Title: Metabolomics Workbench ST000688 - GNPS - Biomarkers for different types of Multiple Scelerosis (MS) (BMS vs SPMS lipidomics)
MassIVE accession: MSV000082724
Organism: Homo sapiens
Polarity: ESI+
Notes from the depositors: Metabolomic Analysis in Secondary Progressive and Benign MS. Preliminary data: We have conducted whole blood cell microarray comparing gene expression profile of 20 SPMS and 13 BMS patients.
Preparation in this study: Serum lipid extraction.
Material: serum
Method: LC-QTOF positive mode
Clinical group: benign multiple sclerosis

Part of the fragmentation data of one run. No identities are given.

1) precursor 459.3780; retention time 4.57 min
- +++ [over 40%]: 459.374
- ++ [10 to 40%]: 301.142
- + [up to 10%]: 163.148, 207.098, 210.123, 305.244, 398.294, 399.302, 441.400

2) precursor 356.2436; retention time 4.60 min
- +++ [over 40%]: 339.344
- ++ [10 to 40%]: 162.947, 262.251, 322.319, 347.232
- + [up to 10%]: 69.070, 180.957, 222.024, 304.311, 338.343, 347.738

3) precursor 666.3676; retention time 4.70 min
- +++ [over 40%]: 621.310, 666.368
- ++ [10 to 40%]: 509.185
- + [up to 10%]: 565.248

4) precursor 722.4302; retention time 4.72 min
- +++ [over 40%]: 621.310, 722.429
- ++ [10 to 40%]: 102.128
- + [up to 10%]: 509.183, 565.246

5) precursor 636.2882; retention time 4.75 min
- +++ [over 40%]: 184.074, 280.119, 621.308, 624.321
- ++ [10 to 40%]: 540.962, 575.849

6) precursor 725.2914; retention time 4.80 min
- +++ [over 40%]: 643.290, 725.291
- ++ [10 to 40%]: 684.233
- + [up to 10%]: 184.073, 666.487

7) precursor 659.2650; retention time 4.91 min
- +++ [over 40%]: 659.265
- + [up to 10%]: 102.128, 599.428, 627.491

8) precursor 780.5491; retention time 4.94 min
- +++ [over 40%]: 780.552
- ++ [10 to 40%]: 682.561, 721.478
- + [up to 10%]: 146.983, 184.073, 264.267, 502.496, 520.509, 538.522, 575.507, 597.487, 700.570

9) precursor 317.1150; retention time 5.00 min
- +++ [over 40%]: 256.964, 317.118
- ++ [10 to 40%]: 128.951, 196.919

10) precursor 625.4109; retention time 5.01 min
- +++ [over 40%]: 625.409
- ++ [10 to 40%]: 105.071
- + [up to 10%]: 89.119, 119.048, 519.329, 623.394

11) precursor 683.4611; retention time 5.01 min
- +++ [over 40%]: 683.463
- ++ [10 to 40%]: 59.063, 623.316
- + [up to 10%]: 179.105, 264.270, 500.442, 623.281, 623.438, 623.449, 624.436, 641.446

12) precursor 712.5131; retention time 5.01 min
- +++ [over 40%]: 712.521
- ++ [10 to 40%]: 88.111
- + [up to 10%]: 184.071, 529.469, 630.481

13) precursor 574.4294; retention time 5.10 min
- +++ [over 40%]: 574.429
- + [up to 10%]: 149.022, 205.087, 279.158, 292.294, 402.409, 411.307, 420.422, 427.304, 514.814, 515.310, 557.440

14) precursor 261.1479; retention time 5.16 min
- +++ [over 40%]: 98.976
- ++ [10 to 40%]: 99.979, 140.003, 140.962, 159.031, 160.004, 178.043, 200.059
- + [up to 10%]: 54.992, 141.003, 158.996, 160.036, 201.026, 219.099

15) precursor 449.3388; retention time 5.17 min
- +++ [over 40%]: 59.062
- + [up to 10%]: 389.340

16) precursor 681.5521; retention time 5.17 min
- +++ [over 40%]: 681.551
- ++ [10 to 40%]: 498.482, 622.476
- + [up to 10%]: 468.474, 474.465, 492.476

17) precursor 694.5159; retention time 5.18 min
- +++ [over 40%]: 694.516
- ++ [10 to 40%]: 492.475
- + [up to 10%]: 252.233, 280.264, 346.015, 448.782, 474.467, 475.468, 493.480, 498.481, 602.986, 610.387, 622.478, 654.417, 655.417, 664.981, 665.482, 692.277

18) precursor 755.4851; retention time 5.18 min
- +++ [over 40%]: 697.524, 755.485
- ++ [10 to 40%]: 514.461, 638.453
- + [up to 10%]: 185.077, 572.502, 696.482

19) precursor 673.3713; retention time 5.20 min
- +++ [over 40%]: 184.071
- ++ [10 to 40%]: 493.479

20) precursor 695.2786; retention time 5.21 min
- +++ [over 40%]: 474.464, 475.467, 492.477, 493.479, 655.424, 665.483, 665.982
- ++ [10 to 40%]: 236.242, 280.265, 281.266, 448.788, 449.281, 476.473, 514.454, 580.540, 624.411, 636.437, 654.411

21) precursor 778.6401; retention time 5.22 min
- +++ [over 40%]: 778.643
- ++ [10 to 40%]: 184.072
- + [up to 10%]: 104.107, 124.998, 595.466, 639.449, 650.411, 697.516, 698.529, 776.035

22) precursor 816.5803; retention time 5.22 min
- +++ [over 40%]: 816.582
- ++ [10 to 40%]: 758.570
- + [up to 10%]: 184.072, 236.237, 264.267, 474.460, 476.485, 492.477, 638.445, 654.534, 697.534, 728.521, 757.412, 757.445

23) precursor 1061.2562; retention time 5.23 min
- +++ [over 40%]: 697.524, 1061.270
- ++ [10 to 40%]: 638.450, 698.528, 1001.466, 1031.787
- + [up to 10%]: 514.458, 639.450, 681.553, 689.558, 750.489

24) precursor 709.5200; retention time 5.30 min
- +++ [over 40%]: 709.523
- ++ [10 to 40%]: 184.073, 526.457, 650.452, 650.499
- + [up to 10%]: 86.096, 125.001, 495.438, 496.496, 518.486, 520.494, 525.500, 526.508, 649.494

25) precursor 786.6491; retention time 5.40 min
- +++ [over 40%]: 786.650
- ++ [10 to 40%]: 184.073
- + [up to 10%]: 86.097, 198.089, 350.171, 575.503, 642.409, 701.494, 715.576, 723.544

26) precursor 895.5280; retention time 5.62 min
- +++ [over 40%]: 895.529
- ++ [10 to 40%]: 184.073
- + [up to 10%]: 185.075, 283.018, 327.289, 613.519, 635.500, 653.507, 711.542, 712.538, 717.458, 752.521, 776.522, 780.540, 835.461, 835.544, 865.491, 892.635

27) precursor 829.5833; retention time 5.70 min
- +++ [over 40%]: 829.579
- + [up to 10%]: 184.072, 219.174, 451.295, 503.335, 547.470, 548.269, 548.476, 601.302, 646.484, 710.409, 730.525, 769.483, 770.483, 811.615, 826.885

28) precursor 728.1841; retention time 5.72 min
- +++ [over 40%]: 184.072
- ++ [10 to 40%]: 185.075

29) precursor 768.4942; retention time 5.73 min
- +++ [over 40%]: 768.494
- ++ [10 to 40%]: 709.420
- + [up to 10%]: 162.955, 184.073, 547.472, 569.456, 585.427, 693.450, 752.517

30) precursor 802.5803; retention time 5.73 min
- +++ [over 40%]: 219.174, 619.471, 743.463
- ++ [10 to 40%]: 220.178, 597.488, 785.531
- + [up to 10%]: 146.982, 184.073, 799.952

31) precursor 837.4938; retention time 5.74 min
- +++ [over 40%]: 752.519, 837.497
- ++ [10 to 40%]: 577.518, 693.448
- + [up to 10%]: 569.453

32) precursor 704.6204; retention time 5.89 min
- +++ [over 40%]: 184.073, 185.075
- ++ [10 to 40%]: 686.568
- + [up to 10%]: 125.000, 702.311

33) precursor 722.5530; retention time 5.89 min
- +++ [over 40%]: 722.547
- ++ [10 to 40%]: 184.073, 520.507
- + [up to 10%]: 86.096, 125.000, 185.075, 280.263, 346.006, 433.259, 462.794, 502.498, 503.499, 521.513, 652.441, 656.428, 682.446, 693.009, 693.516

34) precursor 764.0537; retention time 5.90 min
- +++ [over 40%]: 184.072, 666.481, 725.553, 726.556, 734.039, 764.049
- ++ [10 to 40%]: 444.224, 542.487, 543.494, 579.525, 623.508, 667.489, 704.497, 734.538
- + [up to 10%]: 473.787, 619.462, 623.488, 743.464

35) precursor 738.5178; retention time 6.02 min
- +++ [over 40%]: 597.487, 738.509
- + [up to 10%]: 184.073, 313.273, 725.558

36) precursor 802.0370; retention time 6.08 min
- +++ [over 40%]: 184.074, 619.470, 743.462, 802.044
- ++ [10 to 40%]: 185.077, 502.329, 783.571
- + [up to 10%]: 146.982, 503.335, 505.345, 597.485, 599.504, 600.502, 661.926, 744.545, 799.941

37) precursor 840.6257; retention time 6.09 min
- +++ [over 40%]: 782.569
- ++ [10 to 40%]: 184.072
- + [up to 10%]: 781.479

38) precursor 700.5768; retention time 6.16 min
- +++ [over 40%]: 264.268, 520.508, 682.560, 700.570
- ++ [10 to 40%]: 502.497
- + [up to 10%]: 282.279, 538.519

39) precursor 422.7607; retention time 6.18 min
- +++ [over 40%]: 367.193
- ++ [10 to 40%]: 368.197, 422.760
- + [up to 10%]: 86.097, 125.000, 163.015, 295.192

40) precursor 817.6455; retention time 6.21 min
- +++ [over 40%]: 817.642
- ++ [10 to 40%]: 184.073, 806.568
- + [up to 10%]: 86.098, 185.075, 198.089, 550.332, 634.492, 645.493, 646.487, 746.569, 759.570, 769.478, 770.474, 804.558, 807.567, 810.592, 815.013

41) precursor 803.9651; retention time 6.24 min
- +++ [over 40%]: 621.485, 745.477
- ++ [10 to 40%]: 184.074
- + [up to 10%]: 146.982, 599.502, 801.962

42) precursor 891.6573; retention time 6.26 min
- +++ [over 40%]: 891.658
- ++ [10 to 40%]: 184.074, 808.584, 820.585
- + [up to 10%]: 86.098, 125.001, 198.089, 623.495, 631.567, 747.484, 806.532, 806.568, 832.569, 833.592

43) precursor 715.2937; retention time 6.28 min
- +++ [over 40%]: 184.074
- ++ [10 to 40%]: 211.039, 389.238, 574.483
- + [up to 10%]: 185.077

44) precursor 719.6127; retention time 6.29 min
- +++ [over 40%]: 184.073
- ++ [10 to 40%]: 185.076, 186.078

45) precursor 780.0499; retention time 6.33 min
- +++ [over 40%]: 597.484, 721.477
- ++ [10 to 40%]: 146.981, 184.073, 575.501
- + [up to 10%]: 778.037

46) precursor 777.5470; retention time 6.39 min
- +++ [over 40%]: 777.541
- ++ [10 to 40%]: 478.329, 502.328
- + [up to 10%]: 184.073, 443.253, 478.261, 479.331, 502.265, 503.331, 575.504, 576.509, 637.421, 649.421, 649.923, 664.268, 737.443, 772.514, 775.044

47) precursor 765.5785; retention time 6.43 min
- +++ [over 40%]: 580.537
- ++ [10 to 40%]: 579.534, 624.506
- + [up to 10%]: 184.072, 625.518, 706.511

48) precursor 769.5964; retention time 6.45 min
- +++ [over 40%]: 769.591
- ++ [10 to 40%]: 184.073, 580.536, 628.529
- + [up to 10%]: 185.077, 579.536, 626.522, 627.521, 710.482, 758.565, 759.574

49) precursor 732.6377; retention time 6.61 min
- +++ [over 40%]: 184.073
- ++ [10 to 40%]: 185.076
- + [up to 10%]: 714.599

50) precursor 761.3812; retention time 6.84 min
- +++ [over 40%]: 184.073, 185.075
- ++ [10 to 40%]: 759.137
- + [up to 10%]: 125.000

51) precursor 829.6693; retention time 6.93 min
- +++ [over 40%]: 184.072, 829.678
- + [up to 10%]: 506.357, 526.327, 811.665

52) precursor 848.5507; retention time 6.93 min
- +++ [over 40%]: 848.557
- ++ [10 to 40%]: 184.072, 789.482
- + [up to 10%]: 162.956, 185.074, 665.492, 761.586, 788.490

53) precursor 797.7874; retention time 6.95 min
- +++ [over 40%]: 184.072, 786.600
- ++ [10 to 40%]: 185.075, 749.510, 787.605
- + [up to 10%]: 502.330, 625.515

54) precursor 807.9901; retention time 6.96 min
- +++ [over 40%]: 625.515, 749.507
- ++ [10 to 40%]: 146.981, 184.072, 603.533

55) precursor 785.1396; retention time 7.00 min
- +++ [over 40%]: 184.073
- ++ [10 to 40%]: 185.076

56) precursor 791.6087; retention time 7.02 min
- +++ [over 40%]: 791.614
- ++ [10 to 40%]: 184.073
- + [up to 10%]: 125.000, 185.076, 186.078, 187.080, 188.081, 650.520, 732.508, 748.495, 787.598, 789.063

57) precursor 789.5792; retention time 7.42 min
- +++ [over 40%]: 184.073
- ++ [10 to 40%]: 185.076
- + [up to 10%]: 125.000, 787.072

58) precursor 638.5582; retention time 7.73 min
- +++ [over 40%]: 603.526, 638.564
- ++ [10 to 40%]: 283.263, 311.293, 337.274, 338.277, 339.285, 340.293, 341.295, 620.596, 621.534
- + [up to 10%]: 264.266

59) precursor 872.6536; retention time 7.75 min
- +++ [over 40%]: 872.650
- ++ [10 to 40%]: 184.073, 813.573, 814.631, 814.684
- + [up to 10%]: 86.097, 198.088, 667.603, 689.579, 689.620, 801.621, 801.680, 813.663, 846.655, 869.876, 869.959

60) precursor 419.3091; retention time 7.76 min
- +++ [over 40%]: 410.308, 419.310
- ++ [10 to 40%]: 149.022, 240.028
- + [up to 10%]: 57.074, 71.089, 86.100, 127.148, 136.933, 162.945, 262.252, 307.107
